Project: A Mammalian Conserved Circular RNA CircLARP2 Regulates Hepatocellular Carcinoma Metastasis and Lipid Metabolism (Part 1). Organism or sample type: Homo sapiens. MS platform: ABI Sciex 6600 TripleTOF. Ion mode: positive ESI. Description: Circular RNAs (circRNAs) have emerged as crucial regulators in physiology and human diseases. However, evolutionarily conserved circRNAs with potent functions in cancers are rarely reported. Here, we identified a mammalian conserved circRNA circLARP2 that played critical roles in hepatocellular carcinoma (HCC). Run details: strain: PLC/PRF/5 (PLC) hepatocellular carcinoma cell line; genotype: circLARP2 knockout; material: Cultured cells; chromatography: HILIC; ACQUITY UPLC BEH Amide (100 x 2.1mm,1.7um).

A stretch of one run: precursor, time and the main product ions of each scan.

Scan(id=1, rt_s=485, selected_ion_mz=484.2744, data=[(70.068,1),(84.079,4),(130.049,2),(131.047,1),(145.063,1),(177.034,3),(179.047,1),(199.069,1),(199.091,1),(209.010,2),(211.016,2),(211.031,1),(231.042,7),(235.021,3),(240.165,1),(240.178,1),(256.094,1),(306.080,1),(351.226,10),(355.081,11),(369.243,2),(409.082,2),(411.233,1),(484.269,100)])

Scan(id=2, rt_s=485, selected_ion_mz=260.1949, data=[(58.067,9),(72.042,27),(84.083,75),(97.028,18),(98.975,27),(98.986,37),(100.078,100),(104.107,9),(109.029,9),(118.920,9),(127.035,9),(136.923,9),(136.933,18),(144.105,87),(171.140,9)])

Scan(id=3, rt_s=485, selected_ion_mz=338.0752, data=[(43.053,1),(45.056,1),(46.060,1),(60.082,4),(69.033,1),(71.070,1),(72.081,1),(83.081,1),(84.041,1),(85.103,1),(86.099,13),(97.024,1),(97.099,3),(98.980,3),(100.076,1),(104.109,100),(108.048,1),(120.008,4),(125.002,7),(125.079,1),(126.063,1),(126.088,1),(155.003,1),(166.047,3),(166.067,3),(181.027,4),(184.080,21),(216.961,3),(240.900,6),(258.115,7),(258.124,4),(320.045,3),(320.065,6),(320.080,4),(320.857,3),(338.073,4)])

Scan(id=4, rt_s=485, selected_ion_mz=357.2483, data=[(44.050,4),(60.074,4),(60.087,9),(70.068,46),(72.079,83),(84.081,91),(86.094,4),(97.069,9),(98.051,4),(101.100,9),(124.075,60),(125.080,4),(127.119,9),(128.067,4),(129.101,22),(141.098,4),(142.083,96),(152.078,22),(168.085,4),(169.091,4),(170.081,22),(170.092,9),(173.131,4),(179.117,9),(181.131,4),(197.131,4),(207.105,13),(207.113,9),(224.135,18),(229.153,100),(242.144,22),(258.167,9),(270.184,9),(280.154,9),(298.161,9),(298.186,18)])

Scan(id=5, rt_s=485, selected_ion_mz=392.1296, data=[(72.079,33),(84.084,33),(102.057,33),(130.041,33),(130.057,100),(134.046,67),(148.054,33),(148.069,33),(170.049,33),(194.061,33),(214.071,33),(229.160,33),(245.079,67),(263.147,67),(374.098,33),(374.117,33)])

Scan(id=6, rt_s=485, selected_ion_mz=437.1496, data=[(70.063,8),(72.079,8),(97.026,8),(112.053,8),(130.089,15),(136.061,30),(136.095,23),(142.940,8),(152.050,8),(159.052,15),(166.078,8),(177.030,8),(209.006,8),(225.123,15),(225.140,8),(240.908,8),(259.100,8),(259.121,15),(306.041,8),(308.062,8),(335.080,15),(380.147,8),(386.003,15),(419.144,15),(437.153,100)])

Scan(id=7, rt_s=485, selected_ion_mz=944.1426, data=[(104.053,4),(176.113,4),(335.069,4),(428.038,4),(437.156,17),(437.180,4),(517.082,8),(517.094,8),(517.114,12),(517.152,8),(535.121,4),(535.137,8),(762.076,4),(845.970,4),(926.075,4),(926.109,8),(926.143,8),(935.481,4),(941.184,4),(944.131,100)])

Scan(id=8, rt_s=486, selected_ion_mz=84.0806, data=[(56.049,100),(84.081,100)])

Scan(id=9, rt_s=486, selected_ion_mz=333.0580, data=[(78.035,20),(80.047,10),(97.028,20),(98.980,10),(98.989,10),(111.056,10),(123.052,41),(129.101,10),(130.049,20),(136.061,100),(136.929,20),(137.058,10),(141.100,10),(153.074,10),(232.083,10)])

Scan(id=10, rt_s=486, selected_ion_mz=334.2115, data=[(84.042,67),(97.024,33),(98.984,67),(100.075,33),(102.056,67),(109.030,33),(126.027,33),(130.049,100),(132.010,33),(142.044,33),(146.073,67),(148.054,33),(154.030,33),(159.071,33),(187.064,33),(188.065,33),(241.078,67),(280.864,33),(306.200,67),(306.222,67)])

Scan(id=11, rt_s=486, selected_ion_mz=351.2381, data=[(43.016,25),(55.052,25),(58.062,25),(69.030,25),(72.082,25),(84.081,25),(85.024,25),(97.028,75),(98.094,25),(103.038,25),(128.102,25),(133.044,25),(137.066,25),(139.041,25),(196.090,25),(351.233,100)])

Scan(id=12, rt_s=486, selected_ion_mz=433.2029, data=[(102.051,33),(107.047,33),(129.107,67),(175.109,33),(175.124,33),(176.119,33),(197.087,33),(286.150,67),(287.118,33),(304.165,100),(416.261,33)])

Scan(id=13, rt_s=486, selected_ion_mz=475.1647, data=[(70.061,33),(88.038,33),(102.056,33),(167.094,33),(183.065,33),(185.094,100),(195.088,33),(213.085,100),(213.099,67),(227.063,33),(227.092,33),(227.113,67),(245.055,33),(245.077,33),(263.083,33),(314.120,33),(324.130,33),(342.115,67),(342.131,33),(360.063,33),(360.143,67),(377.060,33),(377.080,33),(377.096,67),(395.070,67),(457.150,33),(475.165,67)])

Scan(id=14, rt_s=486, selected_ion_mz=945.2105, data=[(86.091,50),(136.072,50),(337.182,50),(417.153,50),(469.247,50),(518.137,50),(546.181,100),(596.834,50),(620.277,50),(647.268,100),(757.277,50),(775.279,50),(885.360,50),(903.376,50),(933.389,50),(940.473,50)])

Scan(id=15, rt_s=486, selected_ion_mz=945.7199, data=[(70.063,100),(86.092,100),(342.100,100),(417.150,100),(596.302,100),(775.334,100),(903.321,100),(904.360,100),(905.337,100),(928.094,100)])

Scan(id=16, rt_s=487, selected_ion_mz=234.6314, data=[(84.082,33),(118.917,33),(123.057,100),(124.061,33),(136.933,33)])

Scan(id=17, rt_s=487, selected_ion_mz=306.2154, data=[(128.103,100),(177.032,100),(306.215,100)])

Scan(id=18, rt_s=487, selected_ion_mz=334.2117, data=[(84.038,100),(84.047,100),(97.022,50),(98.980,50),(100.022,50),(102.050,50),(102.057,50),(126.033,50),(128.017,50),(130.038,50),(130.057,50),(142.054,50),(146.024,50),(154.025,50),(168.063,50),(172.038,50),(176.989,50),(187.068,100),(188.061,50),(188.073,100),(213.093,50),(241.079,50),(306.205,50),(306.235,50)])

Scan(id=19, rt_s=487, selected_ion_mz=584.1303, data=[(70.061,20),(86.103,20),(97.023,20),(145.060,20),(170.040,20),(177.024,20),(195.118,20),(204.020,20),(209.049,20),(211.012,20),(211.030,40),(231.048,40),(231.057,20),(235.021,20),(259.037,20),(261.042,20),(277.032,20),(280.029,20),(305.029,100),(307.007,20),(352.056,20),(355.068,20),(355.094,20),(362.034,40),(380.038,20),(380.054,60),(405.013,20),(406.072,20),(434.062,20),(437.077,20),(455.053,40),(455.065,40),(455.121,40),(509.083,40),(509.127,40),(584.135,60)])

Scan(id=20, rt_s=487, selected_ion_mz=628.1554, data=[(70.068,34),(113.034,17),(120.086,17),(130.045,17),(133.083,17),(177.032,34),(211.020,34),(223.053,17),(231.033,34),(231.046,51),(231.059,51),(235.021,17),(243.044,17),(257.064,17),(285.041,17),(285.065,34),(288.055,17),(303.056,34),(305.092,17),(306.063,17),(355.073,34),(355.092,17),(378.095,17),(409.093,17),(421.074,51),(463.100,51),(481.105,100),(484.118,34),(499.091,34),(535.108,51),(535.121,34),(553.136,34),(592.134,34),(610.125,51),(610.159,51),(628.149,34)])

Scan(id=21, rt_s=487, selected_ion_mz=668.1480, data=[(70.066,40),(129.101,20),(184.082,40),(184.090,20),(419.050,20),(419.073,20),(419.096,20),(539.088,20),(539.156,20),(548.097,100),(548.137,80),(592.134,20),(624.196,20),(650.210,20),(660.267,20)])

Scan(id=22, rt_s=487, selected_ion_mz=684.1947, data=[(70.065,33),(204.081,33),(340.999,33),(355.086,67),(381.088,33),(411.122,33),(429.082,67),(429.099,67),(528.930,33),(555.157,33),(555.180,100),(555.207,67),(564.042,33),(666.195,33),(684.185,33)])

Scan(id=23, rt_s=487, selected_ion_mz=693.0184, data=[(70.062,50),(97.034,25),(102.054,25),(129.102,25),(289.012,25),(289.031,50),(307.012,50),(307.032,100),(386.997,25),(483.030,25),(564.166,25),(577.012,25),(595.020,25),(595.058,25),(675.023,25),(693.020,50)])

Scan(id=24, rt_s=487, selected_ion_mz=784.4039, data=[(70.063,33),(86.100,33),(199.101,33),(686.698,33),(784.395,100)])

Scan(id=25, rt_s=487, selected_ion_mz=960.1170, data=[(136.064,67),(330.054,100),(330.075,67),(631.051,67),(631.072,33),(631.100,33),(636.098,33),(709.060,33),(807.040,33),(825.048,33),(825.080,33),(919.378,33),(942.129,67)])

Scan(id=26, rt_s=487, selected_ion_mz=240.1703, data=[(58.060,33),(58.067,67),(70.060,33),(98.983,33),(128.105,33),(240.172,100)])

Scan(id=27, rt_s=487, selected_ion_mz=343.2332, data=[(44.050,25),(70.066,50),(84.079,50),(100.074,25),(100.081,25),(128.071,75),(147.110,25),(156.062,25),(175.111,25),(211.073,25),(211.118,25),(215.133,75),(240.235,25),(246.114,25),(262.880,50),(263.147,50),(263.156,50),(263.160,25),(343.237,100)])

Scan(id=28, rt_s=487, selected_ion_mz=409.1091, data=[(72.081,7),(84.055,22),(97.020,7),(97.031,7),(119.061,7),(134.077,7),(136.090,14),(148.060,14),(151.099,29),(151.108,14),(180.077,14),(181.063,7),(197.070,7),(197.099,100),(202.094,7),(231.040,7),(248.093,7),(288.055,7),(288.077,7),(296.069,14),(391.069,7)])

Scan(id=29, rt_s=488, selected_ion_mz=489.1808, data=[(70.065,100),(147.101,50),(199.119,100),(209.090,50),(227.063,50),(227.103,100),(244.066,50),(245.072,100),(259.084,50),(263.094,50),(264.032,100),(264.052,100),(356.083,50),(360.053,50),(360.141,100),(426.040,50)])

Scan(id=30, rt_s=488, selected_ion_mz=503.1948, data=[(97.028,100),(98.030,39),(113.048,6),(192.048,6),(209.090,6),(210.054,12),(228.068,12),(241.072,6),(256.949,6),(258.029,6),(258.059,6),(258.922,18),(259.098,12),(276.153,6),(307.025,12),(338.142,6),(354.959,6),(372.943,6),(373.956,12),(387.996,6),(458.076,6),(485.953,6),(486.012,6),(503.193,6)])

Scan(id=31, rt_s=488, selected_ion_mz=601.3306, data=[(70.061,19),(97.027,10),(129.099,10),(213.114,29),(310.170,19),(357.171,10),(407.228,100),(407.268,10),(485.984,10),(504.256,10),(504.281,29),(504.310,19),(601.326,71)])

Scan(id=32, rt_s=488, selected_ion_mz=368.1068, data=[(88.037,17),(104.104,17),(110.029,17),(110.078,34),(130.051,17),(136.048,17),(156.069,17),(175.117,17),(184.076,85),(185.057,17),(185.075,100),(217.089,17),(270.071,17)])

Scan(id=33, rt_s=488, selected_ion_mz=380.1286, data=[(70.032,11),(70.062,11),(84.078,11),(130.054,11),(130.081,11),(133.084,11),(138.053,11),(142.081,11),(147.007,11),(147.019,11),(159.055,11),(168.051,11),(168.122,11),(177.060,11),(184.063,11),(185.079,11),(213.101,11),(227.141,11),(241.140,11),(241.150,11),(293.102,11),(369.256,100),(380.128,34)])

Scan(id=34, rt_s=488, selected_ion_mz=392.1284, data=[(70.027,5),(74.021,5),(84.042,60),(88.033,9),(88.042,9),(102.051,82),(116.034,14),(122.062,5),(129.064,5),(129.074,5),(130.048,25),(134.044,100),(148.115,5),(149.016,5),(155.073,5),(167.074,5),(167.090,9),(170.053,5),(181.059,18),(181.076,9),(182.034,5),(195.070,5),(195.082,5),(199.059,5),(199.073,14),(200.056,9),(209.049,5),(213.081,5),(217.066,5),(227.069,34),(241.068,14),(241.087,9),(241.102,9),(245.070,43),(259.087,40),(259.118,9)])

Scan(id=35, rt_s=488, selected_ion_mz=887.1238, data=[(70.060,19),(70.069,19),(184.074,19),(204.087,19),(222.087,19),(222.099,19),(274.076,19),(278.053,37),(278.071,37),(330.049,19),(330.072,19),(341.095,19),(380.145,100),(384.139,19),(419.173,19),(428.032,56),(428.049,56),(428.070,19),(432.091,19),(460.057,19),(460.078,37),(460.096,56),(460.108,75),(478.107,75),(484.118,19),(546.194,19),(546.211,19),(859.462,19),(869.108,19),(869.141,19),(870.297,56),(870.359,19)])

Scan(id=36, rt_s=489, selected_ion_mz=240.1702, data=[(58.069,100),(84.083,25),(113.070,25),(128.105,25),(240.169,50)])

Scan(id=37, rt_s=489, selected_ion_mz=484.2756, data=[(84.079,2),(351.233,5),(369.246,1),(484.275,100)])

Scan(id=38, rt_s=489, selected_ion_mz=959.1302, data=[(70.060,9),(184.069,17),(414.171,9),(555.140,17),(612.063,9),(630.063,9),(630.105,26),(635.106,9),(806.018,9),(824.031,9),(824.079,9),(848.068,17),(848.092,9),(848.137,26),(940.921,9),(941.089,9),(941.133,17),(956.312,9),(959.143,100)])

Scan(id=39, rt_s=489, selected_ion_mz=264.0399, data=[(56.048,4),(58.062,4),(60.084,9),(71.070,4),(86.095,28),(97.026,4),(98.054,4),(104.097,4),(112.034,4),(122.064,4),(125.005,13),(138.047,4),(160.950,9),(166.062,9),(168.966,4),(184.074,100),(184.966,4),(185.978,4),(186.966,9),(198.075,4),(246.030,4)])

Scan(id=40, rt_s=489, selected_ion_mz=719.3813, data=[(525.259,33),(702.098,33),(719.387,100)])
